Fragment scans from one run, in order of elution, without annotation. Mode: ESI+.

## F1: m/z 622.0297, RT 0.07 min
strong (>30%): 393.9706 475.9935 477.9886 540.0055 622.0289
medium (5-30%): 125.9914 245.9370 247.9326 269.9387 274.9315 287.9468 289.9440 290.9255 291.9378 309.9525 311.9474 329.9578 331.9530 333.9495 349.9642 351.9589 353.9564 371.9681 373.9651 391.9747 395.9662 413.9770 415.9713 455.9865 457.9795 558.0153
weak (<5%): 168.0022 204.9738 248.9802 290.0059 332.9375

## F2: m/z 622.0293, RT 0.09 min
strong (>30%): 393.9704 477.9887 540.0059 622.0286
medium (5-30%): 125.9910 204.9728 245.9365 248.9791 269.9359 274.9322 287.9488 289.9427 290.9272 291.9386 309.9496 311.9473 329.9561 331.9539 333.9497 349.9640 351.9592 352.9438 353.9547 373.9653 391.9731 395.9669 413.9767 415.9709 455.9858 457.9814 475.9929 558.0169
weak (<5%): 168.0017 247.9328 285.9522 411.9784

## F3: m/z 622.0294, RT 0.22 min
strong (>30%): 393.9695 475.9932 477.9887 540.0048 622.0276
medium (5-30%): 125.9914 204.9739 247.9327 269.9356 274.9322 287.9438 289.9422 290.9262 291.9375 292.9214 309.9511 311.9482 329.9577 331.9527 333.9475 351.9588 352.9438 353.9522 354.9399 371.9691 373.9629 395.9673 413.9757 415.9722 455.9857 457.9813 558.0145
weak (<5%): 168.0017 248.9809 285.9524 334.9344

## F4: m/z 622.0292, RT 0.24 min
strong (>30%): 393.9694 475.9922 477.9894 540.0056 622.0284
medium (5-30%): 125.9912 204.9734 269.9369 274.9325 287.9471 288.9309 289.9425 290.9272 291.9392 309.9515 311.9471 329.9549 331.9536 332.9391 333.9497 351.9597 352.9439 353.9550 354.9395 373.9630 395.9665 413.9754 415.9719 455.9856 457.9853 558.0146
weak (<5%): 247.9337 290.0059 336.9508 349.9625 391.9736

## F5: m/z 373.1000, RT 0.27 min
strong (>30%): 91.0571 287.0072
medium (5-30%): 58.0453 73.0374 73.0465 84.8923 89.0441 92.0562 93.0538 129.9894 182.8335 196.0112 198.8058 223.2351 259.7926 267.0446 270.9748 282.0545 285.0093 286.0104 288.9872 294.3309 301.0598 305.0157 332.3577 345.8623

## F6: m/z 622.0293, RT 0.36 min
strong (>30%): 393.9698 475.9925 477.9889 540.0054 622.0285
medium (5-30%): 125.9915 168.0020 204.9744 245.9370 248.9796 269.9376 287.9461 289.9431 290.9258 291.9394 309.9521 311.9483 329.9588 331.9536 333.9502 349.9663 351.9599 352.9442 353.9580 371.9690 373.9627 391.9759 395.9654 413.9762 415.9727 455.9886 457.9843 558.0164
weak (<5%): 247.9326 274.9343 292.9218

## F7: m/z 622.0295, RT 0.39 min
strong (>30%): 393.9701 477.9895 540.0055 622.0285
medium (5-30%): 125.9915 204.9739 247.9333 248.9803 269.9381 274.9330 287.9459 289.9428 290.0077 290.9271 291.9370 292.9231 309.9529 311.9472 329.9586 331.9537 333.9488 351.9604 353.9564 373.9644 391.9747 395.9662 413.9768 415.9727 455.9879 457.9853 475.9933 558.0176
weak (<5%): 267.9434 288.9321 352.9449 354.9426

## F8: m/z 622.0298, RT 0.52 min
strong (>30%): 393.9703 477.9889 540.0056 622.0286
medium (5-30%): 125.9917 247.9324 269.9372 287.9449 289.9438 290.9279 291.9402 311.9492 329.9562 331.9539 333.9506 349.9638 351.9601 353.9543 373.9639 391.9756 395.9679 411.9818 413.9758 415.9719 455.9865 457.9819 475.9937 558.0175
weak (<5%): 204.9745 245.9375 274.9321 288.9310 292.9242 352.9447 354.9393 371.9683

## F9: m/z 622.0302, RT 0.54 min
strong (>30%): 393.9702 475.9934 477.9892 540.0054 622.0292
medium (5-30%): 125.9916 204.9740 245.9368 248.9802 269.9373 287.9474 288.9323 289.9425 290.9275 291.9378 309.9508 329.9578 331.9540 333.9498 349.9629 351.9593 353.9549 373.9627 391.9745 395.9650 413.9754 415.9736 455.9861 457.9837 558.0154
weak (<5%): 247.9320 290.0083 292.9213 311.9455 336.9497 352.9441

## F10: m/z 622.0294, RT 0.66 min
strong (>30%): 393.9708 455.9877 475.9926 477.9893 540.0063 622.0291
medium (5-30%): 104.9013 125.9918 140.9408 173.0913 247.9317 267.8356 269.9390 285.9545 289.9440 290.9270 309.9578 329.9613 331.9523 351.9626 352.0251 352.9463 373.9645 413.9748 415.9747 457.9839 514.8184 530.0986 558.0170 580.1055 593.9442
weak (<5%): 83.8748 158.0380 190.9942 304.9897 311.9493

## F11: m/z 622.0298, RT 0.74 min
strong (>30%): 331.9552 393.9705 475.9950 477.9897 540.0060 622.0293
medium (5-30%): 125.9917 204.9751 245.9386 269.9383 287.9481 288.9322 289.9435 290.9286 311.9489 351.9604 352.9465 373.9668 395.9674 413.9754 415.9742 455.9894 500.5350 558.0175 575.2917 578.4753
weak (<5%): 53.9407 56.8982 61.0071 62.0911 79.8887 118.0260 291.9422 352.0234 457.9816

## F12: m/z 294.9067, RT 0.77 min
strong (>30%): 294.9061
medium (5-30%): 261.9108 264.7512 271.8951 283.0311 289.9040
weak (<5%): 113.1299 156.1919 165.0903 178.9320 185.0161 226.8943 227.8981 229.2674 283.3348 291.2515

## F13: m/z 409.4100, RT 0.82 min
strong (>30%): 186.2215
medium (5-30%): 187.2251 188.2286
weak (<5%): 130.1591

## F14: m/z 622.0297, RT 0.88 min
strong (>30%): 393.9695 475.9940 477.9895 540.0062 622.0283
medium (5-30%): 125.9921 176.1276 204.9746 245.9393 269.9378 274.9342 287.9496 289.9455 290.9266 291.9402 292.9215 309.9521 311.9464 331.9532 333.9507 351.9615 353.9559 354.9381 391.9777 411.9812 413.9758 415.9726 455.9872 457.9817 501.0302 558.0134
weak (<5%): 62.8862 247.9337 267.9426 371.9698 373.9648

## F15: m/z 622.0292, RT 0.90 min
strong (>30%): 393.9710 475.9939 477.9889 540.0063 622.0276
medium (5-30%): 125.9916 204.9723 287.9474 289.9424 290.9271 309.9519 311.9443 329.9587 331.9538 333.9492 351.9596 353.9557 371.9681 373.9648 395.9655 413.9766 415.9719 455.9878 457.9825 558.0143
weak (<5%): 53.9447 67.9753 119.0220 123.9949 207.9825 213.2491 247.9319 354.9360 356.8031 391.9777 500.5600

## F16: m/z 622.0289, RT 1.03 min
strong (>30%): 393.9699 477.9890 540.0055 622.0284
medium (5-30%): 125.9911 126.8903 204.9729 247.9325 269.9369 289.9432 290.9255 291.9381 309.9510 331.9522 351.9606 352.9425 353.9559 354.9365 373.9640 392.2115 411.9773 413.9749 415.9727 455.9862 457.9836 475.9931 558.0155
weak (<5%): 101.0647 218.2741 248.9803 259.2374 288.2861 333.9492 349.9630 534.5191 586.5736

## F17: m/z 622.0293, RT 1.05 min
strong (>30%): 393.9700 477.9885 540.0066 622.0280
medium (5-30%): 125.9914 245.9378 248.9783 269.9352 288.9319 289.9441 290.9279 291.9395 292.9221 309.9525 329.9587 331.9551 351.9592 352.9456 353.9568 371.9684 373.9641 413.9783 415.9735 455.9894 457.9838 475.9926 558.0188
weak (<5%): 75.9803 114.8437 134.8977 198.7775 332.9394 333.9491 356.6554 398.1324 433.3374

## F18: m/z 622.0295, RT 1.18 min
strong (>30%): 393.9701 477.9895 540.0049 622.0279
medium (5-30%): 125.9912 204.9732 248.9799 266.0328 269.9383 287.9478 289.9444 290.9286 291.9389 292.9245 329.9589 331.9534 333.9498 351.9622 352.9460 371.9705 411.9831 413.9781 415.9717 430.0571 455.9872 457.9872 475.9942 558.0129 600.7660
weak (<5%): 60.0608 74.0874 75.9110 112.8704 120.9699 280.8885 549.3714

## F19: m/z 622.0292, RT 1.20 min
strong (>30%): 393.9693 477.9901 540.0062 622.0283
medium (5-30%): 78.9096 125.9918 204.9747 255.0576 269.9377 287.9482 289.9456 299.1854 311.9472 329.9593 331.9535 332.9382 333.9496 335.3463 336.6688 351.9630 352.9426 353.9561 373.9653 413.9767 415.9727 443.8905 453.4539 455.9858 475.9940 558.0182
weak (<5%): 208.9659 233.7435 247.7276 253.8620 291.9390 457.9889

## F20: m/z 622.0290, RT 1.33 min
strong (>30%): 393.9712 455.9868 477.9894 540.0063 622.0278
medium (5-30%): 113.0419 122.1139 125.9912 138.0830 153.9873 185.9951 186.8158 213.8142 267.9407 289.9428 290.9260 309.9529 324.7249 325.2562 331.9539 333.9503 351.9592 352.9433 353.9549 372.9563 373.9636 395.9649 413.9748 415.9703 416.9495 457.9865 475.9926 518.9485 558.0142
weak (<5%): 67.9077

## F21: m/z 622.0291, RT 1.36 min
strong (>30%): 393.9695 455.9861 477.9878 540.0044 622.0281
medium (5-30%): 59.0889 91.0040 125.9912 137.0763 187.8359 214.7998 269.9357 287.9474 289.9421 311.9481 329.9558 331.9560 333.9466 351.9600 352.9424 371.9699 373.9653 413.9758 415.9710 421.3817 457.9790 475.9921 558.0139
weak (<5%): 121.1189 172.9920 194.8116 254.9269 324.6712 352.0277 426.9279 604.1450

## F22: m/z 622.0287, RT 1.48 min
strong (>30%): 393.9698 455.9879 477.9881 540.0065 622.0272
medium (5-30%): 63.0710 93.9821 94.9838 157.9851 204.9735 287.9485 289.9422 290.0062 291.9380 311.9458 329.9564 331.9528 333.9490 350.8681 351.9601 360.7586 373.9635 413.9749 415.9702 417.9108 457.9795 475.9944 558.0131
weak (<5%): 169.9482

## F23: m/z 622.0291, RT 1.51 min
strong (>30%): 393.9709 455.9864 477.9890 540.0057 622.0278
medium (5-30%): 78.0500 125.9909 158.9759 191.2059 245.9371 269.9383 285.9508 287.9476 289.9424 290.9258 291.9384 311.9460 329.9589 331.9525 333.9460 351.9606 352.9439 353.9543 354.9377 373.9630 391.9694 395.9669 413.9763 415.9722 457.9813 475.9959 558.0121 587.7306
weak (<5%): 111.9773 217.8596 580.0703

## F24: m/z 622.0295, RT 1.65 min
strong (>30%): 393.9708 475.9908 477.9876 540.0054 622.0284
medium (5-30%): 125.0757 125.9918 153.8297 192.9688 243.8562 245.9354 248.9154 262.7309 269.9372 287.9480 289.9435 291.9376 311.9477 329.9575 331.9526 333.9478 351.9588 352.9445 353.9556 371.9679 373.9647 413.9783 415.9697 455.9859 457.9825 508.7430 558.0179
weak (<5%): 71.0979 109.0651 130.9779 509.5065

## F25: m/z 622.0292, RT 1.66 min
strong (>30%): 393.9696 455.9844 477.9873 540.0051 622.0285
medium (5-30%): 119.9714 125.9914 232.2714 269.9378 287.9478 289.9436 290.9295 291.9382 292.9200 305.9258 311.9475 329.9625 331.9527 333.9501 351.9615 353.9545 357.1619 373.9641 381.1458 383.4242 395.9662 413.9767 415.9724 438.2267 457.9848 475.9966 493.9973 558.0181
weak (<5%): 244.0186 550.4785

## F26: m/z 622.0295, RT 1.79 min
strong (>30%): 393.9697 477.9883 540.0054 622.0284
medium (5-30%): 125.9918 138.9848 162.0916 228.9362 247.9348 269.9384 274.9312 287.9475 289.9444 312.2314 329.9574 331.9553 349.9646 351.9607 353.9587 357.3914 383.2124 395.9665 413.9730 415.9724 455.9864 475.9937 494.7561 558.0121 594.6796
weak (<5%): 52.0449 163.9862

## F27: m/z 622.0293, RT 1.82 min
strong (>30%): 331.9533 393.9692 477.9871 540.0051 622.0288
medium (5-30%): 91.0799 125.9919 168.0035 180.9121 204.9727 242.9788 287.9482 289.9430 290.9284 311.9484 329.9601 331.0052 351.9597 373.9663 391.9755 413.9789 415.9753 455.9852 475.9916 555.4918 558.0114 582.0648
weak (<5%): 291.9413 357.3864

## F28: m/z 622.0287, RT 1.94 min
strong (>30%): 393.9684 455.9868 475.9923 477.9897 540.0053 622.0280
medium (5-30%): 104.9737 125.9920 248.9830 269.9389 276.3278 281.7154 289.9437 291.9392 302.1459 331.9521 349.9679 351.9598 353.9559 354.9439 373.9684 395.9666 411.9776 413.9787 415.9711 416.9545 558.0109

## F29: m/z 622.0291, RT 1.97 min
strong (>30%): 393.9713 455.9874 475.9930 477.9872 540.0054 622.0281
medium (5-30%): 95.0680 118.0431 125.9914 149.9848 199.9576 204.9721 207.8461 242.9491 269.9380 274.9333 287.9490 289.9433 290.9284 291.9394 311.9476 329.9609 331.9543 333.9498 338.3029 349.9634 351.9617 365.0349 373.9623 391.9767 413.9782 415.9753 455.8083 558.0202 577.7753
weak (<5%): 132.9511

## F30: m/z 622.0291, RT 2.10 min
strong (>30%): 393.9693 477.9894 540.0056 622.0267
medium (5-30%): 75.0319 75.9691 125.9911 129.8530 245.9358 248.9792 256.1910 267.9417 269.9356 287.9475 289.9433 290.9252 291.9406 311.9461 329.9578 331.9528 333.9505 351.9609 352.1954 352.9420 354.0502 373.9628 395.9665 413.9758 415.9711 455.9863 475.9913 482.7665 558.0132 577.3435
weak (<5%): 292.7330 367.7776

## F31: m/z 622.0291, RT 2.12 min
strong (>30%): 393.9699 413.9769 455.9861 475.9948 477.9904 540.0057 622.0293
medium (5-30%): 55.9442 125.9915 174.0916 197.0341 219.1250 248.9794 269.9389 274.9344 287.9464 289.9438 290.0060 290.9283 321.9308 329.9579 331.9512 333.9505 351.9598 353.9568 376.4406 390.9423 415.9715 457.9831 464.6660 490.2644 509.9416 524.0038 558.0165 579.7015 607.3941

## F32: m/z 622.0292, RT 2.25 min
strong (>30%): 393.9701 477.9890 540.0053 622.0283
medium (5-30%): 125.9917 245.9373 247.0750 269.9393 275.1934 287.9491 289.9440 299.3058 309.9525 329.9622 331.9544 333.9509 349.9681 351.9610 352.9479 353.9579 395.9695 404.1775 413.9792 415.9743 455.9898 457.9791 464.9368 475.9915 558.0162
weak (<5%): 83.0978 90.9053 216.9419 369.7943 408.3321 433.9560 612.0952

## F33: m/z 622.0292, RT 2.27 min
strong (>30%): 331.9520 393.9704 455.9874 477.9877 540.0046 622.0283
medium (5-30%): 90.0182 111.0656 112.1421 114.0170 121.9250 153.9094 266.1148 269.9348 289.9427 290.9266 291.9367 311.9481 322.0157 339.9956 351.9597 353.9540 354.9393 371.9694 373.9628 395.9667 408.7758 411.9821 413.9745 415.9735 469.9618 475.9902 558.0175 564.7483 581.2120 610.4307

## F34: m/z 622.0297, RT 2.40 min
strong (>30%): 331.9543 393.9704 455.9887 477.9898 540.0051 622.0295
medium (5-30%): 56.9962 66.0017 79.0384 88.0074 125.9922 159.0523 231.2323 245.9354 269.9352 287.9485 289.9424 290.9292 291.8143 291.9381 311.9489 333.9504 349.9669 351.9607 353.9565 356.0890 373.9678 398.9066 413.9786 415.9741 457.9844 475.9894 517.3531 558.0164 587.2356 608.3696

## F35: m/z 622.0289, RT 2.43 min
strong (>30%): 393.9677 455.9868 475.9952 477.9878 540.0048 622.0280
medium (5-30%): 63.9181 96.8801 125.9917 201.8060 212.8459 289.9438 290.9278 331.9528 333.9519 351.9585 353.9573 413.9789 415.9740 457.9848 552.8493 558.0191 602.1260

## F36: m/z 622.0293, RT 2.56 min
strong (>30%): 331.9525 393.9702 455.9859 477.9880 540.0060 558.0170 622.0292
medium (5-30%): 50.9750 58.9178 125.9908 204.9733 287.9477 289.9444 290.9279 291.9404 297.7078 309.9522 311.9530 329.9585 333.9495 351.9589 352.9468 353.9533 411.9789 413.9769 415.9714 475.9955 489.2395 519.8010 562.2719

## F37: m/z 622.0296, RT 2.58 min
strong (>30%): 393.9701 475.9924 477.9893 540.0060 622.0272
medium (5-30%): 79.0996 162.8718 204.9745 232.9202 247.9345 268.2291 269.9383 287.9490 289.9459 290.9297 291.9402 310.8412 331.9528 333.9493 351.9617 352.9463 353.9579 385.3877 413.9784 415.9755 423.9115 455.9844 457.9870 464.7566 499.5431 505.6659 520.5249 558.0225 592.3157 594.1536 605.4543

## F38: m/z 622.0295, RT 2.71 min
strong (>30%): 393.9680 477.9900 540.0070 558.0141 622.0297
medium (5-30%): 87.8615 124.1062 125.9911 188.0090 231.0357 269.9353 286.1223 287.9483 289.9454 290.9294 291.9412 319.1675 329.9631 331.9524 333.9520 351.9622 352.9499 353.9582 368.6579 373.9634 391.9754 413.9803 415.9712 416.2154 455.9882 457.9875 475.9922 492.6650 530.4655 532.3068 568.6586

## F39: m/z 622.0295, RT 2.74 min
strong (>30%): 393.9706 475.9944 477.9873 540.0062 558.0170 622.0285
medium (5-30%): 106.0824 125.9914 126.1688 150.0185 181.8323 201.8399 204.9743 218.8875 269.9376 274.1749 289.9437 290.9256 291.9398 309.9514 328.8604 329.9594 331.9530 333.9504 351.9605 352.9427 373.9650 413.9772 415.9732 455.9889 457.9803 482.9454 556.2278
weak (<5%): 53.0079 118.1170

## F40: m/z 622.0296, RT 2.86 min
strong (>30%): 393.9703 477.9885 540.0051 622.0286
medium (5-30%): 54.9441 83.8856 109.9221 125.9915 142.0848 247.9339 269.9358 270.9198 270.9428 287.9507 289.9428 307.1997 309.9522 311.9495 329.9578 330.7900 331.3234 331.9534 333.9457 334.9308 349.9670 351.9602 353.9577 392.9193 395.9661 413.9779 415.9727 455.9873 457.9799 475.9895 558.0153
weak (<5%): 177.8920

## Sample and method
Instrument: LTQ Orbitrap Elite
Run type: blank
Dataset: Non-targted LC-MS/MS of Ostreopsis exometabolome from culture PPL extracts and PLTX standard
